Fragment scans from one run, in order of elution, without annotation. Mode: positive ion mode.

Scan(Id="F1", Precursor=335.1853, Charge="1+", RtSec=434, m_z=[335.1849,317.1750,271.1696,289.1800,119.0856,229.1226,317.1391,299.1643,133.1014,173.0961], intensity=[100,64,37,33,29,27,27,27,26,26])

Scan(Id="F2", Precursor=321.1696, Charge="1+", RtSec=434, m_z=[321.1691,303.1589,257.1540,275.1642,243.1377,285.1487,173.0961,187.1119,119.0855,171.1171], intensity=[100,65,35,32,31,26,22,22,22,22])

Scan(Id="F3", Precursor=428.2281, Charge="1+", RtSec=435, m_z=[393.1935,379.1776,347.1856,375.1794,333.1695,315.1586,361.1650,343.1544,329.1751,287.1641], intensity=[100,75,72,71,67,63,61,53,47,43])

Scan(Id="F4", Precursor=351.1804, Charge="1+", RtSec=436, m_z=[351.1784,333.1694,287.1642,315.1584,273.1486,119.0858,305.1747,189.1275,107.0857,171.1171], intensity=[100,88,54,47,43,40,40,40,39,39])

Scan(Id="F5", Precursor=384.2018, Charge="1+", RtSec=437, m_z=[224.1284,349.1645,367.1750,252.1238,335.1486,321.1697,303.1587,349.2022,331.1909,99.0442], intensity=[100,27,24,22,19,16,14,14,13,13])

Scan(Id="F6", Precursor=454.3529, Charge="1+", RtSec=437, m_z=[454.3533,419.2141,373.2036,401.1982,419.1672,355.1906,436.3422,107.0853,95.0855,373.1628], intensity=[100,45,34,33,30,26,24,24,22,22])

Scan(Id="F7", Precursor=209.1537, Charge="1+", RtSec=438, m_z=[123.0805,151.1118,133.1012,149.0962,107.0855,135.0805,209.1542,99.0441,121.1013,191.1431], intensity=[100,38,31,28,23,19,19,18,18,16])

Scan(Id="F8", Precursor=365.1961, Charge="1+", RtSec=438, m_z=[365.1964,347.1860,347.1482,301.1799,329.1751,171.1166,145.1011,199.1117,287.1280,157.1012], intensity=[100,70,62,62,61,52,49,49,48,46])

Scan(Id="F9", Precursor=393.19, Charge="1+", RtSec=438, m_z=[393.1902,375.1802,315.1588,329.1750,171.1171,107.0857,357.1686,297.1484,269.1539,347.1858], intensity=[100,66,40,36,33,32,32,32,30,30])

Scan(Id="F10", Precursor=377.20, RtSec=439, m_z=[377.1962,359.1855,313.1798,119.0854,341.1751,157.1015,95.0856,271.1331,359.1480,285.1486], intensity=[100,56,42,29,28,28,27,27,27,27])

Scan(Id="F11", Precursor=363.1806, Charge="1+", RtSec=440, m_z=[363.1793,345.1700,317.1748,299.1642,171.1171,327.1593,285.1487,271.1688,157.1012,257.1545], intensity=[100,53,29,28,26,25,22,21,20,20])

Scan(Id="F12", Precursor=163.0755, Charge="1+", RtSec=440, m_z=[105.0336,163.0755], intensity=[100,33])

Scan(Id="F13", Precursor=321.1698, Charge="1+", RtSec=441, m_z=[321.1694,303.1590,257.1538,275.1641,261.1488,285.1487,243.1378,215.1436,159.1167,107.0856], intensity=[100,62,40,37,33,33,30,27,26,25])

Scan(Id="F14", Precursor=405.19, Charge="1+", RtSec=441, m_z=[405.1895,387.1772,327.1582,341.1747,119.0856,359.1857,369.1689,93.0697,373.1646,145.1008], intensity=[100,28,19,18,16,16,15,14,14,14])

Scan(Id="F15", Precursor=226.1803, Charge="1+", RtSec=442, m_z=[226.1803,180.1748,163.1483,81.0701,83.0857,95.0856,107.0856,121.1013,97.1012,181.1588], intensity=[100,72,32,22,21,19,18,15,15,11])

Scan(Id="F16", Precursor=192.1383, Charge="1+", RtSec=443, m_z=[192.1383,119.0492,100.0757], intensity=[100,79,16])

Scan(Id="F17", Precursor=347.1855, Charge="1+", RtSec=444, m_z=[347.1853,329.1748,283.1692,311.1640,273.1849,171.1167,157.1015,269.1531,241.1227,301.1796], intensity=[100,50,31,26,25,24,22,22,21,21])

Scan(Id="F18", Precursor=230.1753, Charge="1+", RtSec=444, m_z=[198.1489,135.1169,153.1275,152.1435,107.0855,163.1118,170.1540,97.0648,93.0699,180.1383], intensity=[100,35,22,18,8,7,7,7,6,5])

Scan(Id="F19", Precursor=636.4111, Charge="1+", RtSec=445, m_z=[636.4122,618.4003,600.3903,112.1124,308.2587,134.0970,100.1123,582.3766,163.0766,128.1068], intensity=[100,52,15,7,6,6,6,6,3,2])

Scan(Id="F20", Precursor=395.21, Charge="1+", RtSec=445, m_z=[395.2124,299.1641,377.2004,109.0649,107.0856,157.1016,159.1167,359.1860,145.1016,137.0597], intensity=[100,61,55,53,52,52,50,50,49,49])

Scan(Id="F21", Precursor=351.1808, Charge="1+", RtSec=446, m_z=[351.1790,333.1695,287.1644,305.1745,315.1590,273.1487,157.1015,123.0805,213.1275,107.0856], intensity=[100,63,44,35,33,33,31,30,29,27])

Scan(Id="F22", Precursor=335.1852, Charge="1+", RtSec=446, m_z=[335.1844,317.1745,271.1691,317.1386,299.1640,187.1118,289.1433,107.0856,243.1383,157.1014], intensity=[100,54,38,30,30,29,28,28,27,27])

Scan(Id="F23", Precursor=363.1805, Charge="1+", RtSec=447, m_z=[363.1794,345.1700,299.1642,327.1592,317.1753,285.1487,145.1010,239.1428,257.1534,119.0856], intensity=[100,46,29,27,27,19,18,18,18,18])

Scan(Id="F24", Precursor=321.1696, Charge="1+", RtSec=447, m_z=[321.1678,303.1587,257.1533,243.1376,261.1488,159.1170,275.1641,215.1433,285.1484,303.1949], intensity=[100,24,15,14,13,12,11,11,10,10])

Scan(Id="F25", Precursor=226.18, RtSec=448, m_z=[150.0631,149.0598,106.0368,226.1805,105.0335,208.1696,180.1746], intensity=[100,35,32,30,23,15,5])

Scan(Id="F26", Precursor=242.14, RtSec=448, m_z=[149.0598,105.0335,109.0648,169.0859], intensity=[100,20,12,6])

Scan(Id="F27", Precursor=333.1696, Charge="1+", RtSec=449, m_z=[333.1689,315.1587,287.1644,269.1537,315.1957,159.1172,227.1432,297.1485,273.1489,119.0856], intensity=[100,51,33,31,30,23,22,22,21,21])

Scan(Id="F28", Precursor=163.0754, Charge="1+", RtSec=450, m_z=[105.0335,163.0754,145.0648], intensity=[100,33,4])

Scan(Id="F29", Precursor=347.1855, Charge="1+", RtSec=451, m_z=[347.1853,329.1751,301.1796,283.1693,107.0856,269.1538,227.1432,287.1646,213.1280,311.1637], intensity=[100,50,31,29,20,18,17,17,17,17])

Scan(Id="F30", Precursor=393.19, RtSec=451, m_z=[393.1911,375.1788,329.1766,107.0857,119.0855,269.1552,361.1653,95.0857,157.1011,297.1506], intensity=[100,56,42,40,38,36,35,33,33,33])

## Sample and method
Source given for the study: environmental samples
Acquired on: Q Exactive
Material: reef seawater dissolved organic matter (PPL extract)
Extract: solid-phase extraction (PPL)
Setting: coral reef, Moorea
Title: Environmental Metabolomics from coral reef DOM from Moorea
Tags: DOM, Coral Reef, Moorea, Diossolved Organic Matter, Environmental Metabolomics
